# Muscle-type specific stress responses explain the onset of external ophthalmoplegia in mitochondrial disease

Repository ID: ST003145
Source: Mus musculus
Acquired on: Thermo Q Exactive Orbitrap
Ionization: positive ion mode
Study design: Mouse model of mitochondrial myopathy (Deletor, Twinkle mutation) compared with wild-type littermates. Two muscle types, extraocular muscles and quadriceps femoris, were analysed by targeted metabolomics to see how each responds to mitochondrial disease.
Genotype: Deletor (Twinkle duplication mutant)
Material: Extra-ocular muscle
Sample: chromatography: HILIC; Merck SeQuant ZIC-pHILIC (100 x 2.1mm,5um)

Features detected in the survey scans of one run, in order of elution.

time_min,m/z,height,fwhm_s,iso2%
5.77,181.053,2.0e5,16,-
5.77,114.099,1.8e5,16,-
5.77,114.075,1.7e5,12,-
5.77,168.094,1.7e5,6,-
5.77,70.065,1.2e5,5,-
5.77,174.076,8.1e4,7,-
5.77,156.077,7.7e4,12,-
5.79,166.073,1.0e6,15,-
5.79,166.078,3.0e5,13,-
5.79,229.164,2.5e5,22,-
5.79,277.126,1.5e5,12,-
5.79,307.143,1.3e5,16,-
5.79,229.247,7.7e4,21,-
5.81,82.053,1.2e6,34,-
5.81,262.116,7.3e5,12,-
5.81,119.070,6.3e5,5,-
5.81,114.063,5.7e5,13,-
5.81,412.163,1.1e5,14,-
5.81,210.134,9.9e4,20,-
5.83,523.226,5.4e5,14,-
5.83,103.054,3.5e5,7,-
5.83,207.113,2.6e5,22,-
5.83,168.095,2.5e5,6,-
5.83,132.077,2.1e5,8,-
5.83,252.125,1.6e5,15,-
5.83,328.177,1.5e5,11,-
5.83,93.070,1.3e5,20,-
5.83,239.103,1.1e5,14,-
5.83,267.159,1.1e5,81,-
5.83,166.065,9.4e4,8,-
5.83,209.117,9.1e4,18,-
5.83,260.149,7.9e4,54,-
5.83,155.107,7.7e4,7,-
5.85,166.094,5.2e5,21,-
5.85,230.152,4.1e5,22,-
5.85,420.223,2.6e5,12,-
5.85,377.174,1.9e5,20,-
5.85,70.065,1.7e5,5,-
5.85,311.151,1.1e5,13,-
5.85,306.264,9.8e4,36,-
5.85,166.103,7.8e4,7,-
5.87,72.081,3.2e5,12,-
5.87,73.065,1.6e5,19,-
5.87,131.070,1.6e5,20,-
5.87,166.028,1.1e5,16,-
5.89,229.143,3.6e5,23,-
5.89,149.060,3.4e5,23,-
5.89,118.065,3.3e5,20,-
5.89,190.086,2.4e5,19,-
5.89,476.230,2.2e5,11,-
5.89,75.044,2.1e5,19,-
5.89,331.165,2.0e5,8,-
5.89,146.027,1.6e5,21,-
5.89,225.123,8.3e4,23,-
5.89,410.217,8.3e4,20,-
5.91,332.170,9.1e5,16,-
5.91,131.049,3.6e5,19,-
5.91,131.045,3.4e5,14,-
5.91,318.191,3.0e5,25,-
5.91,394.199,2.6e5,13,-
5.91,227.139,2.4e5,36,-
5.91,215.139,2.4e5,14,-
5.91,149.081,2.0e5,21,-
5.91,229.170,1.8e5,21,-
5.91,212.149,1.3e5,21,-
5.91,98.060,1.2e5,20,-
5.91,241.128,1.1e5,16,-
5.91,222.054,1.0e5,20,-
5.91,206.102,8.9e4,22,-
5.91,121.078,8.8e4,11,-
5.91,93.055,7.7e4,20,-
5.92,115.070,1.4e6,9,-
5.92,103.054,4.7e5,15,-
5.92,229.145,3.8e5,14,-
5.92,164.038,2.5e5,21,-
5.92,144.081,1.8e5,25,-
5.92,236.141,1.4e5,21,-
5.92,107.049,9.6e4,19,-
5.92,292.191,8.4e4,25,-
5.92,338.172,7.8e4,22,-
5.94,71.049,1.4e6,6,-
5.94,404.218,2.1e5,18,-
5.94,88.039,1.7e5,13,-
5.94,275.171,1.3e5,14,-
5.94,166.108,1.2e5,7,-
5.94,91.054,1.2e5,18,-
5.94,77.038,9.9e4,20,-
5.94,120.076,9.2e4,14,-
5.94,127.075,9.1e4,16,-
5.94,326.198,8.2e4,14,-
5.94,228.269,8.1e4,54,-
5.96,184.118,1.7e6,19,-
5.96,101.060,1.7e6,11,-
5.96,144.982,7.0e5,36,-
5.96,166.079,6.5e5,15,-
5.96,167.084,3.2e5,22,-
5.96,70.065,1.6e5,9,-
5.96,328.150,1.5e5,14,-
5.96,393.203,9.9e4,13,-
5.96,99.092,8.1e4,55,-
5.98,330.060,1.6e6,15,-
5.98,280.144,4.9e5,32,-
5.98,72.081,3.1e5,42,-
5.98,263.130,3.0e5,34,-
5.98,222.113,2.0e5,151,-
5.98,226.082,2.0e5,15,-
5.98,172.170,1.1e5,20,-
5.98,448.225,1.0e5,14,-
5.98,117.091,8.5e4,32,-
5.98,133.061,8.3e4,8,-
6.00,71.049,1.4e6,5,-
6.00,189.073,8.2e5,23,-
6.00,166.092,3.2e5,21,-
6.00,144.175,3.1e5,21,-
6.00,302.160,2.5e5,19,-
6.00,205.047,2.5e5,28,-
6.02,445.223,6.4e5,19,-
6.02,410.155,1.2e5,11,-
6.02,203.103,1.1e5,25,-
6.02,404.187,1.0e5,75,-
6.02,541.147,1.0e5,15,-
6.02,402.193,9.8e4,18,-
6.02,59.049,8.4e4,29,-
6.04,137.046,1.1e6,6,-
6.04,362.086,3.9e5,18,-
6.04,250.051,3.5e5,34,-
6.04,172.206,1.8e5,30,-
6.04,311.101,1.7e5,18,-
6.04,80.050,1.3e5,22,-
6.04,310.176,8.0e4,50,-
6.04,320.295,7.9e4,29,-
6.06,83.049,1.1e6,18,-
6.06,166.080,5.1e5,6,-
6.06,159.076,4.3e5,21,-
6.06,245.077,2.5e5,14,-
6.06,112.076,2.5e5,28,-
6.06,113.035,1.4e5,20,-
6.08,281.140,2.0e6,34,-
6.08,384.203,5.4e5,21,-
6.08,297.170,2.9e5,37,-
6.08,76.039,1.7e5,27,-
6.08,269.124,1.4e5,18,-
6.08,295.124,1.2e5,20,-
6.08,245.119,1.1e5,29,-
6.08,301.140,9.8e4,16,-
6.08,215.108,9.0e4,12,-
6.08,72.053,8.8e4,28,-
6.08,312.101,8.7e4,27,-
6.10,160.097,1.0e6,30,-
6.10,298.167,9.8e5,35,-
6.10,330.123,2.1e5,16,-
6.10,118.050,1.5e5,33,-
6.10,383.207,1.4e5,23,-
6.10,221.092,1.3e5,13,-
6.10,64.016,1.0e5,27,-
6.10,166.099,1.0e5,18,-
6.10,118.082,1.0e5,8,-
6.10,451.246,8.4e4,14,-
6.10,203.082,8.4e4,9,-
6.10,363.089,8.1e4,7,-
6.12,101.060,2.0e6,13,-
6.12,276.181,9.8e5,26,-
6.12,246.134,2.3e5,30,-
6.12,82.065,1.1e5,36,-
6.14,318.100,1.3e5,23,-
6.14,118.090,9.8e4,18,-
6.16,137.086,1.9e5,15,-
6.16,120.066,8.6e4,62,-
6.18,86.060,4.1e5,43,-
6.18,89.060,3.7e5,32,-
6.18,139.098,2.6e5,22,-
6.18,262.111,1.4e5,20,-
6.18,118.091,1.0e5,19,-
6.18,385.207,9.2e4,22,-
6.20,303.122,6.0e5,19,-
6.20,319.096,4.7e5,22,-
6.20,161.092,3.8e5,18,-
6.20,172.116,2.9e5,60,-
6.20,417.179,2.1e5,9,-
6.20,175.037,8.4e4,19,-
6.22,159.063,6.2e5,19,-
6.22,254.141,3.7e5,28,-
6.24,138.043,6.6e5,6,-
6.24,165.076,1.8e5,18,-
6.24,281.105,1.4e5,11,-
6.28,302.125,1.3e6,16,-
6.28,83.049,9.1e5,13,-
6.28,423.182,1.1e5,46,-
6.28,306.181,8.5e4,46,-
6.30,237.114,2.5e5,23,-
6.30,148.133,8.7e4,19,-
6.32,391.284,1.3e5,48,-
6.32,262.133,9.0e4,32,-
6.32,236.118,8.0e4,21,-
6.34,137.077,2.4e5,16,-
6.34,118.082,1.0e5,12,-
6.35,130.050,1.9e6,7,-
6.35,82.053,1.2e6,147,-
6.35,61.040,9.0e5,5,-
6.35,137.029,2.4e5,13,-
6.35,253.144,1.4e5,33,-
6.37,137.040,1.7e6,14,-
6.37,187.108,5.3e5,26,-
6.37,137.088,4.1e5,14,-
6.37,212.118,2.9e5,96,-
6.37,280.139,2.9e5,19,-
6.37,250.105,2.7e5,27,-
6.37,157.097,1.0e5,25,-
6.39,137.036,3.8e5,9,-
6.39,137.002,3.5e5,8,-
6.39,266.123,2.0e5,14,-
6.39,67.029,1.2e5,35,-
6.39,200.128,9.8e4,29,-
6.39,200.054,8.3e4,27,-
6.39,281.148,7.9e4,6,-
6.41,144.102,1.6e6,8,-
6.41,182.104,3.4e5,20,-
6.41,224.114,1.3e5,15,-
6.41,328.160,8.4e4,12,-
6.43,119.035,6.3e5,15,-
6.43,137.063,3.3e5,6,-
6.43,307.151,1.9e5,23,-
6.43,137.027,1.8e5,9,-
6.43,136.038,1.3e5,13,-
6.43,241.107,8.1e4,16,-
6.43,196.126,7.9e4,29,-
6.45,159.028,1.7e6,25,-
6.45,248.237,5.7e5,48,-
6.45,178.072,4.6e5,19,-
6.45,217.118,3.0e5,14,-
6.45,160.062,2.7e5,15,-
6.45,84.044,1.9e5,18,-
6.45,143.107,8.0e4,27,-
6.47,240.109,1.9e6,25,-
6.47,295.066,7.5e5,20,-
6.47,198.087,4.7e5,20,-
6.47,329.005,4.5e5,146,-
6.47,136.022,4.0e5,81,-
6.47,311.040,3.0e5,23,-
6.47,154.072,2.4e5,14,-
6.47,102.055,2.0e5,14,-
6.47,274.081,1.9e5,18,-
6.47,171.076,1.4e5,14,-
6.47,353.145,1.2e5,56,-
6.47,85.028,1.2e5,8,-
6.47,126.055,8.5e4,18,-
6.47,180.102,8.4e4,9,-
6.47,214.099,8.2e4,37,-
6.49,197.113,4.2e5,9,-
6.49,225.131,2.9e5,90,-
6.49,219.097,2.6e5,15,-
6.49,188.164,2.1e5,27,-
6.49,409.122,1.2e5,9,-
6.49,195.138,9.1e4,9,-
6.49,191.085,8.4e4,12,-
6.51,276.101,1.1e6,22,-
6.51,191.103,3.9e5,28,-
6.51,154.063,1.7e5,13,-
6.51,139.018,8.2e4,8,-
6.53,132.102,1.6e6,10,-
6.53,102.066,1.2e6,6,-
6.53,137.090,3.3e5,13,-
6.53,190.082,2.0e5,13,-
6.53,327.141,1.7e5,19,-
6.53,110.035,1.1e5,12,-
6.53,256.175,8.2e4,37,-
6.55,381.071,2.7e5,21,-
6.55,197.078,2.4e5,13,-
6.55,142.123,8.0e4,27,-
6.55,254.123,8.0e4,32,-
6.57,58.065,2.8e5,62,-
6.57,234.206,1.6e5,8,-
6.57,277.105,1.2e5,21,-
6.57,249.241,1.1e5,34,-
6.57,200.085,1.0e5,18,-
6.59,335.006,7.8e4,21,-
6.61,205.120,1.3e5,7,-
6.61,222.170,9.8e4,32,-
6.63,83.056,9.3e4,37,-
6.65,359.103,4.1e5,46,-
6.65,364.136,3.4e5,26,-
6.65,61.042,2.6e5,7,-
6.65,61.027,2.3e5,4,-
6.67,62.043,1.3e6,21,-
6.67,200.046,1.3e5,6,-
6.67,98.096,9.5e4,16,-
6.67,119.083,8.4e4,15,-
6.70,62.043,1.3e6,6,-
6.70,62.037,8.4e5,26,-
6.70,103.070,1.5e5,14,-
6.72,61.053,3.0e5,16,-
6.72,61.029,1.4e5,12,-
6.72,61.091,8.5e4,12,-
6.74,176.139,1.9e5,13,-
6.74,197.059,8.8e4,26,-
6.76,145.105,6.9e5,25,-
6.76,455.188,1.4e5,19,-
6.76,166.053,1.2e5,23,-
6.78,244.111,8.2e4,28,-
6.78,204.094,7.8e4,14,-
6.80,112.051,5.5e5,28,-
6.80,263.168,4.4e5,41,-
6.80,58.065,3.8e5,14,-
6.80,219.086,2.1e5,37,-
6.80,118.082,1.3e5,12,-
6.80,119.083,9.2e4,15,-
6.80,203.074,7.7e4,8,-
6.82,328.223,2.6e5,43,-
6.82,60.064,2.1e5,37,-
6.82,237.097,2.0e5,32,-
6.82,204.106,1.4e5,18,-
6.82,122.069,1.3e5,23,-
6.84,59.073,2.8e5,14,-
6.86,104.071,1.5e6,6,-
6.86,77.079,1.6e5,25,-
6.86,259.079,9.4e4,16,-
6.86,60.081,9.1e4,8,-
6.88,228.098,5.3e5,29,-
6.88,72.081,2.0e5,6,-
6.88,313.176,9.5e4,21,-
6.90,114.066,1.2e6,6,-
6.90,104.107,3.6e5,16,-
6.90,186.185,1.4e5,37,-
6.90,129.102,9.0e4,22,-
6.92,62.043,8.7e5,13,-
6.92,205.120,3.6e5,9,-
6.92,132.096,2.8e5,20,-
6.92,266.151,2.2e5,24,-
6.92,328.160,1.1e5,21,-
6.92,306.264,9.4e4,30,-
6.92,159.113,8.7e4,34,-
6.94,117.102,1.4e5,51,-
6.94,264.124,1.4e5,106,-
6.94,199.069,8.2e4,9,-
6.94,215.043,8.1e4,15,-
6.94,87.044,7.8e4,12,-
6.96,132.106,3.5e5,20,-
6.96,173.129,3.3e5,17,-
6.96,412.234,1.3e5,13,-
6.96,239.149,1.3e5,61,-
6.96,269.137,7.8e4,15,-
6.98,132.107,3.4e5,24,-
6.98,368.191,2.6e5,26,-
6.98,141.066,2.4e5,21,-
6.98,132.095,1.8e5,19,-
7.00,308.182,4.4e5,16,-
7.00,60.058,9.4e4,25,-
7.00,318.191,7.7e4,20,-
7.02,58.065,8.3e5,13,-
7.02,85.028,7.5e5,13,-
7.02,200.237,2.6e5,41,-
7.02,171.138,8.6e4,14,-
7.04,116.107,6.6e5,30,-
7.04,137.040,1.6e5,16,-
7.04,310.176,1.1e5,6,-
7.04,146.064,1.0e5,14,-
7.06,118.082,2.0e5,13,-
7.06,188.128,9.7e4,11,-
7.06,306.181,9.2e4,11,-
7.06,256.175,8.6e4,9,-
7.06,243.171,8.2e4,14,-
7.07,276.155,3.6e5,16,-
7.07,132.098,3.1e5,17,-
7.07,119.070,1.9e5,23,-
7.07,118.091,1.7e5,12,-
7.07,371.237,1.5e5,13,-
7.07,149.023,1.4e5,20,-
7.07,117.091,1.0e5,18,-
7.07,132.062,9.5e4,19,-
7.07,326.253,8.4e4,7,-
7.07,180.159,7.8e4,9,-
7.09,58.065,9.3e5,5,-
7.09,137.081,7.1e5,36,-
7.09,134.106,2.3e5,22,-
7.09,199.157,1.6e5,14,-
7.11,145.061,1.6e6,20,-
7.11,162.076,8.7e5,21,-
7.11,84.044,5.8e5,20,-
7.11,87.100,4.2e5,23,-
7.11,60.058,1.4e5,12,-
7.11,195.088,1.0e5,10,-
7.11,216.123,8.9e4,19,-
7.13,102.055,1.3e6,20,-
7.13,130.050,5.6e5,22,-
7.13,370.233,5.1e5,22,-
7.13,132.077,2.3e5,15,-
7.13,133.099,2.2e5,16,-
7.13,320.181,1.4e5,14,-
7.13,148.060,1.4e5,33,-
7.13,280.150,1.1e5,14,-
7.13,279.159,1.0e5,17,-
7.15,189.087,1.2e6,21,-
7.15,327.008,4.7e5,41,-
7.15,118.082,1.8e5,7,-
7.15,60.045,1.6e5,10,-
7.15,231.160,1.3e5,17,-
7.15,204.076,1.0e5,7,-
7.15,182.103,8.7e4,8,-
7.17,204.042,5.3e5,28,-
7.17,149.117,3.6e5,56,-
